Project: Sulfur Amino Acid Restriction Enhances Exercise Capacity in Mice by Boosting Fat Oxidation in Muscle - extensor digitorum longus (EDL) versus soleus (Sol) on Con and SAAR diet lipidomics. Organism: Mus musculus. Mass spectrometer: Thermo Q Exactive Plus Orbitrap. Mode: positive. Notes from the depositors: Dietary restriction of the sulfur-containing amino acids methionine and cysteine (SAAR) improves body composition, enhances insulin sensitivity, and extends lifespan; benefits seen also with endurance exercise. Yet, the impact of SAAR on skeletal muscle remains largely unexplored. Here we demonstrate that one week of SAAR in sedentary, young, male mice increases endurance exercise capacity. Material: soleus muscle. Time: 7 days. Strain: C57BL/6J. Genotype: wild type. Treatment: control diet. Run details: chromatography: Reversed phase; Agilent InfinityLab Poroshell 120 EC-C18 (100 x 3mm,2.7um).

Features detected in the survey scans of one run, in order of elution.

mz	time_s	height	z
831.811	845	2.5e5	1
623.502	846	1.4e6	1
882.598	846	1.2e6	1
512.430	846	1.0e6	1
677.431	846	9.6e5	1
694.458	846	8.9e5	1
397.366	846	7.3e5	1
753.586	846	4.5e5	1
866.637	846	3.4e5	1
763.843	846	3.3e5	1
446.362	846	3.2e5	-
659.343	846	3.1e5	1
846.540	846	2.7e5	1
718.573	847	1.6e6	1
722.511	847	9.4e5	1
642.316	847	6.9e5	1
759.671	847	4.3e5	1
750.600	847	2.6e5	1
624.483	847	2.5e5	-
458.101	849	4.8e5	1
864.551	850	4.2e5	1
774.706	850	3.8e5	-
665.595	850	3.5e5	-
482.362	850	3.3e5	1
792.618	852	4.9e5	1
794.566	852	4.5e5	1
870.598	852	3.4e5	1
746.510	852	3.4e5	1
733.943	852	2.6e5	-
735.203	853	6.0e5	1
770.568	853	3.1e5	-
724.528	854	7.6e5	1
733.927	854	4.4e5	1
650.497	854	3.7e5	-
791.251	854	2.8e5	1
812.554	856	2.2e6	1
649.518	856	9.6e5	1
622.539	856	2.8e5	1
848.627	856	2.7e5	-
552.461	856	2.6e5	-
554.476	856	2.4e5	1
631.445	857	6.2e5	1
674.510	858	5.9e5	1
706.574	858	3.8e5	1
649.496	858	3.2e5	-
429.371	860	2.3e6	1
757.622	860	1.0e6	1
788.555	861	2.5e5	1
586.437	863	4.9e5	-
760.922	863	4.0e5	-
759.909	864	1.1e6	-
775.545	864	3.3e5	-
733.621	865	1.4e6	-
761.256	865	1.2e6	1
771.573	865	7.0e5	2
587.441	865	3.1e5	-
846.598	867	1.6e6	1
692.521	867	1.2e6	1
759.920	867	9.1e5	-
798.539	867	8.3e5	1
818.635	867	6.0e5	1
728.602	868	9.3e5	1
761.246	868	6.4e5	-
561.560	868	4.0e5	1
650.643	868	3.9e5	1
816.552	870	2.3e6	1
800.518	870	4.5e5	1
699.602	870	3.8e5	-
665.595	870	3.5e5	-
732.589	870	3.1e5	1
536.466	871	1.9e6	1
823.602	871	1.6e6	1
783.635	871	7.2e5	1
840.585	871	3.2e5	1
541.422	871	2.9e5	-
563.575	872	1.5e6	1
814.570	872	1.1e6	1
552.404	872	7.7e5	1
667.611	872	6.8e5	1
607.390	872	6.5e5	1
717.612	872	3.9e5	1
279.158	872	3.7e5	-
444.419	872	3.5e5	-
288.289	872	3.3e5	-
749.179	872	3.2e5	1
952.743	872	3.1e5	-
423.361	872	2.7e5	-
936.748	872	2.7e5	1
553.389	872	2.6e5	-
458.362	872	2.5e5	-
758.713	872	2.5e5	1
440.349	874	2.5e6	1
531.407	874	2.4e6	1
597.935	874	2.0e6	1
804.588	874	2.0e6	1
641.302	874	2.0e6	1
657.592	874	1.6e6	1
723.600	874	1.3e6	1
713.654	874	1.2e6	1
396.382	874	1.0e6	1
358.200	874	9.8e5	1
683.607	874	9.6e5	1
413.265	874	8.2e5	1
772.727	874	8.0e5	1
730.537	874	7.8e5	1
607.507	874	7.4e5	1
517.472	874	7.0e5	1
707.605	874	6.7e5	1
404.315	874	6.1e5	1
478.315	874	5.8e5	1
385.273	874	5.7e5	-
702.649	874	5.6e5	1
535.883	874	5.4e5	-
364.260	874	5.1e5	-
759.671	874	5.1e5	-
505.471	874	4.7e5	1
595.940	874	4.6e5	-
663.452	874	4.6e5	1
729.650	874	4.5e5	1
463.424	874	4.4e5	-
537.914	874	4.4e5	-
394.221	874	4.3e5	-
802.738	874	4.0e5	1
266.283	874	3.8e5	-
747.870	874	3.2e5	1
258.278	874	3.1e5	-
746.570	874	3.1e5	-
425.376	874	3.0e5	1
465.465	874	3.0e5	-
265.252	874	2.9e5	-
800.722	874	2.9e5	-
552.570	874	2.8e5	-
978.758	874	2.5e5	-
962.763	874	2.4e5	-
698.263	875	1.3e6	1
770.605	875	1.1e6	1
788.722	875	8.9e5	1
451.450	875	5.4e5	1
746.510	875	4.8e5	-
555.888	875	4.5e5	-
376.211	875	4.3e5	1
384.325	875	3.9e5	-
613.270	875	3.4e5	-
468.476	875	3.4e5	-
866.567	875	3.3e5	1
360.323	875	3.2e5	-
637.623	875	3.1e5	-
478.388	875	3.1e5	-
436.268	875	3.0e5	-
447.346	875	2.9e5	-
669.333	875	2.7e5	-
427.392	875	2.6e5	-
743.677	875	2.5e5	1
283.262	875	2.5e5	-
752.548	876	1.8e6	1
798.599	876	1.6e6	1
780.589	876	3.3e5	-
740.520	876	2.9e5	-
756.587	876	2.6e5	1
892.653	878	8.2e5	1
804.552	878	7.4e5	1
538.518	878	6.1e5	1
520.508	878	4.3e5	-
872.555	879	6.3e5	-
845.585	881	5.9e5	2
951.712	881	4.8e5	-
822.094	881	2.9e5	-
833.821	882	1.5e6	1
834.324	882	5.6e5	1
834.869	882	3.9e5	-
834.347	882	3.6e5	-
907.690	882	2.7e5	-
836.919	882	2.6e5	-
833.831	883	1.8e6	-
836.368	883	1.1e6	1
834.822	883	9.5e5	-
785.892	883	3.5e5	1
814.612	885	7.8e5	-
787.302	886	4.5e5	1
811.335	886	4.4e5	1
872.556	886	4.4e5	1
809.651	888	5.6e5	-
778.565	888	4.2e5	-
772.525	888	2.8e5	-
832.583	889	2.3e6	1
647.457	889	3.3e5	1
445.366	890	6.5e5	1
842.565	890	6.1e5	1
863.623	890	3.3e5	-
806.604	892	4.6e5	1
651.498	892	3.1e5	-
759.671	892	2.9e5	-
820.584	893	1.6e6	1
556.492	893	7.6e5	1
935.736	893	7.0e5	-
791.846	893	6.8e5	1
772.584	893	4.3e5	1
580.602	893	2.8e5	1
978.759	893	2.8e5	-
495.403	894	8.2e5	1
840.626	894	5.6e5	-
797.649	894	3.5e5	1
793.266	896	8.5e5	1
879.657	896	5.1e5	1
909.668	896	4.8e5	1
624.416	897	6.5e5	1
439.250	897	4.9e5	-
652.505	897	2.9e5	1
639.374	897	2.7e5	-
677.530	897	2.5e5	-
625.575	899	7.3e5	1
791.835	899	7.2e5	1
694.495	899	4.4e5	1
651.511	899	3.9e5	1
794.264	899	3.5e5	1
341.304	899	2.9e5	-
708.510	899	2.8e5	1
893.673	899	2.4e5	-
794.601	900	2.5e6	1
762.543	900	2.2e6	1
934.733	900	1.2e6	-
627.533	900	5.3e5	1
603.534	900	3.4e5	1
778.575	901	8.7e5	1
676.526	901	5.6e5	-
545.456	901	3.5e5	-
475.377	901	2.7e5	1
540.461	903	1.7e6	1
790.536	903	8.7e5	1
738.542	903	5.4e5	1
311.257	903	4.9e5	-
465.466	903	3.5e5	-
780.553	903	3.4e5	1
870.667	903	3.0e5	1
822.599	904	6.0e5	1
630.508	904	6.0e5	1
910.733	904	5.8e5	1
732.554	904	5.1e5	1
429.372	904	4.3e5	-
754.618	904	3.2e5	-
918.738	904	2.6e5	1
624.639	904	2.5e5	1
960.748	906	1.6e6	1
647.458	907	8.3e5	1
791.344	907	6.4e5	-
559.516	907	2.7e5	-
480.412	907	2.4e5	-
784.583	908	1.2e6	1
870.596	908	1.1e6	1
632.524	908	8.4e5	1
479.409	908	4.7e5	-
894.667	908	3.5e5	1
510.393	908	3.2e5	-
704.558	910	1.7e6	1
764.559	910	9.1e5	1
724.524	910	6.3e5	1
734.606	910	2.6e5	1
547.345	911	2.0e6	1
770.604	911	1.3e6	1
650.571	911	6.4e5	1
662.571	911	3.5e5	-
659.478	913	8.6e5	1
754.564	913	6.9e5	-
580.493	913	5.7e5	1
884.612	914	6.0e5	1
789.319	914	5.2e5	1
826.572	914	4.2e5	1
799.603	914	3.5e5	2
585.448	914	2.9e5	1
772.621	915	1.5e6	1
761.652	915	1.0e6	1
846.667	915	8.1e5	1
445.367	915	7.2e5	1
787.911	915	4.8e5	1
754.575	917	1.4e6	1
789.329	917	4.1e5	1
536.467	917	2.5e5	1
656.524	918	8.6e5	1
756.634	918	8.2e5	1
805.677	918	6.4e5	1
828.549	918	6.3e5	1
833.650	918	5.6e5	1
692.691	918	4.2e5	1
804.589	918	2.5e5	-
617.430	919	2.7e5	-
666.600	919	2.5e5	-
850.631	921	2.5e6	1
311.257	921	4.1e5	-
603.607	921	3.5e5	-
766.610	921	3.2e5	1
510.524	921	2.5e5	-
782.569	922	2.6e6	1
798.539	922	2.4e6	1
758.569	922	1.4e6	1
647.422	922	1.4e6	1
816.550	922	9.9e5	1
702.648	922	6.4e5	-
831.694	924	2.5e6	1
622.649	924	1.8e6	1
860.613	924	1.0e6	1
405.372	924	8.3e5	1
605.622	924	8.0e5	1
742.610	924	7.6e5	1
667.612	924	7.4e5	-
621.628	924	7.0e5	1
717.613	924	6.9e5	-
613.479	924	5.7e5	-
824.660	924	5.4e5	1
573.487	924	5.2e5	1
614.483	924	4.9e5	-
591.498	924	4.1e5	1
916.722	924	4.1e5	1
279.158	924	4.0e5	-
466.258	924	3.6e5	-
653.550	924	3.2e5	-
944.753	924	2.9e5	1
484.268	924	2.9e5	1
569.453	924	2.7e5	-
604.610	924	2.6e5	-
531.407	925	2.4e6	-
822.636	925	1.8e6	1
478.316	925	8.6e5	1
641.302	925	7.4e5	-
941.704	925	5.4e5	1
447.382	925	4.0e5	-
688.632	925	3.4e5	-
646.576	925	3.4e5	-
637.623	925	3.3e5	-
734.526	925	3.3e5	-
634.576	925	3.2e5	-
592.529	925	2.4e5	-
826.631	926	1.6e6	1
683.608	926	1.2e6	-
713.654	926	7.9e5	1
730.540	926	7.3e5	1
912.749	926	5.6e5	1
384.325	926	5.3e5	-
569.396	926	3.7e5	-
413.265	926	3.3e5	1
512.300	926	3.0e5	-
730.653	926	2.9e5	-
609.592	926	2.9e5	-
359.204	926	2.8e5	-
605.550	926	2.8e5	-
525.466	926	2.7e5	-
718.644	926	2.7e5	-
524.540	926	2.4e5	-
776.615	928	1.7e6	1
802.574	928	1.2e6	1
752.760	928	3.0e5	-
679.448	928	2.9e5	-
458.362	929	9.7e5	1
963.905	929	5.3e5	-
529.461	929	3.8e5	-
829.678	929	3.0e5	1
658.292	929	3.0e5	-
687.630	931	1.9e6	-
565.436	931	1.8e6	1
588.532	931	9.2e5	1
920.754	931	7.1e5	1
595.941	931	6.0e5	-
714.556	931	4.8e5	1
730.575	931	4.3e5	1
706.539	931	4.2e5	1
653.655	931	4.1e5	-
563.227	931	3.7e5	-
264.268	931	3.7e5	-
285.242	931	3.6e5	-
666.599	931	3.2e5	-
258.279	931	3.2e5	-
892.723	931	3.1e5	1
703.653	931	3.0e5	-
282.278	931	2.8e5	-
793.629	931	2.8e5	-
531.440	931	2.8e5	-
486.394	931	2.5e5	-
657.592	932	1.9e6	1
658.624	932	1.6e6	1
802.739	932	1.4e6	1
358.200	932	1.3e6	-
746.604	932	1.3e6	1
967.720	932	1.1e6	1
716.558	932	8.8e5	1
479.482	932	7.6e5	1
532.411	932	7.0e5	-
743.677	932	6.9e5	1
942.738	932	6.5e5	1
874.310	932	5.8e5	1
555.889	932	5.8e5	-
738.585	932	5.7e5	1
797.686	932	5.4e5	1
478.389	932	5.1e5	1
804.623	932	4.3e5	-
496.508	932	4.2e5	-
697.365	932	4.0e5	1
463.378	932	3.4e5	-
734.614	932	3.0e5	-
818.733	932	2.9e5	1
490.388	932	2.9e5	-
740.704	932	2.7e5	-
